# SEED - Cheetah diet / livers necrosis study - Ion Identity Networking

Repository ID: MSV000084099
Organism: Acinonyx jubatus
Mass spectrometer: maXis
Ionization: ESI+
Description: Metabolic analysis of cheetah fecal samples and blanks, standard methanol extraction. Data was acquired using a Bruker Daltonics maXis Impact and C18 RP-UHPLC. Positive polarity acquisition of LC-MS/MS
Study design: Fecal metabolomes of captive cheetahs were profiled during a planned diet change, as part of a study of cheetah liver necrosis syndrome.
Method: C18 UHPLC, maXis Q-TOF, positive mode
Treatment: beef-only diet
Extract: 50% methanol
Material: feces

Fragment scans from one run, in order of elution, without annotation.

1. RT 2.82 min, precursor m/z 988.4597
tall, > 50 %	557.2557; 656.3242; 988.4562
medium, 10–50 %	214.1200; 313.1882; 344.1457; 428.2144; 432.2095; 443.2137; 458.1917; 539.2457; 540.2312; 558.2657; 639.3046; 657.3252; 713.3456; 899.4097; 900.4121

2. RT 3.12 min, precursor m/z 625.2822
tall, > 50 %	622.0289
medium, 10–50 %	540.0067; 623.0331
short, ≤ 10 %	393.9709; 455.9881; 475.9945; 477.9890; 541.0107; 558.0191

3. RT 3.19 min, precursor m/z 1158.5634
tall, > 50 %	1158.5629
medium, 10–50 %	214.1193; 344.1467; 428.2156; 458.1895; 557.2576; 602.3146; 656.3256; 657.3290; 713.3465; 899.4098; 970.4489; 971.4510; 1083.5311; 1084.5334
short, ≤ 10 %	313.1889; 558.2605; 900.4136

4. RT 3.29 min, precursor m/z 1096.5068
tall, > 50 %	1096.5063
medium, 10–50 %	209.1042; 414.2363; 570.2004; 655.2879; 683.2831; 684.2833
short, ≤ 10 %	192.0776; 212.1021; 340.1443; 415.2360; 455.1764; 552.1826; 612.2415; 683.2206; 685.2766; 966.4260; 1079.5150

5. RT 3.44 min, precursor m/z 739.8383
tall, > 50 %	237.1242; 265.1180
medium, 10–50 %	110.0718; 120.0808; 136.0771; 230.1154; 235.1210; 238.1282; 371.1663; 485.7243; 534.2489; 534.7521; 739.8375
short, ≤ 10 %	166.0620; 207.1225; 217.1207; 607.7878; 608.2859

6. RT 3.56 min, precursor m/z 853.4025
tall, > 50 %	237.1240; 265.1195; 625.3657; 853.4028
medium, 10–50 %	110.0718; 189.0872; 200.1046; 229.1555; 230.1195; 235.1202; 242.1510; 382.1794; 497.3106; 512.2830; 597.3722; 626.3676; 647.8094; 648.3153

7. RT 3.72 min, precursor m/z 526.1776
tall, > 50 %	485.1522; 503.1624
medium, 10–50 %	486.1565; 504.1651; 505.1623
short, ≤ 10 %	214.9552; 369.1720; 387.1848; 388.1897; 405.1953; 423.2083; 467.1406; 487.1520; 506.1696; 521.1732

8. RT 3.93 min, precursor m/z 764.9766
tall, > 50 %	229.1562
medium, 10–50 %	199.1827; 216.0958; 227.1756; 228.1808; 230.1556; 340.1992; 536.3176
short, ≤ 10 %	86.0978; 183.1501; 218.1157; 228.1356; 329.1823; 341.2087; 539.3145; 550.2466; 635.4089; 746.4493

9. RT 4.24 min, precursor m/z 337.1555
tall, > 50 %	337.1544
medium, 10–50 %	293.0887; 308.1148; 309.1260; 321.1224; 322.1297; 323.1414
short, ≤ 10 %	189.1265; 201.0581; 241.0655; 279.1124; 294.0981; 307.1142; 310.1340

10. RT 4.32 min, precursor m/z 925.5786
tall, > 50 %	358.1982; 454.3026; 567.3873
medium, 10–50 %	227.1060; 242.1534; 270.1833; 327.2428; 341.2177; 355.2372; 359.1999; 383.2661; 426.3062; 455.3078; 468.3168; 471.2836; 539.3905; 568.3901; 925.5844

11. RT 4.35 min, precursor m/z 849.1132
tall, > 50 %	271.0612; 363.0393; 579.0583; 597.0721
medium, 10–50 %	309.0090; 327.0188; 345.0295; 346.0371; 464.2859; 580.0664; 598.0765
short, ≤ 10 %	272.0654; 328.0214; 364.0400; 465.2939; 565.0783; 581.0665; 599.0713

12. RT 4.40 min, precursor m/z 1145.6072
tall, > 50 %	818.3926; 917.4587; 918.4672
medium, 10–50 %	229.1563; 372.1842; 433.2090; 562.2489; 582.2786; 675.3239; 689.3447; 705.3042; 747.3588; 800.3802; 804.3865; 819.3910; 919.4592; 1145.6006
short, ≤ 10 %	820.4098
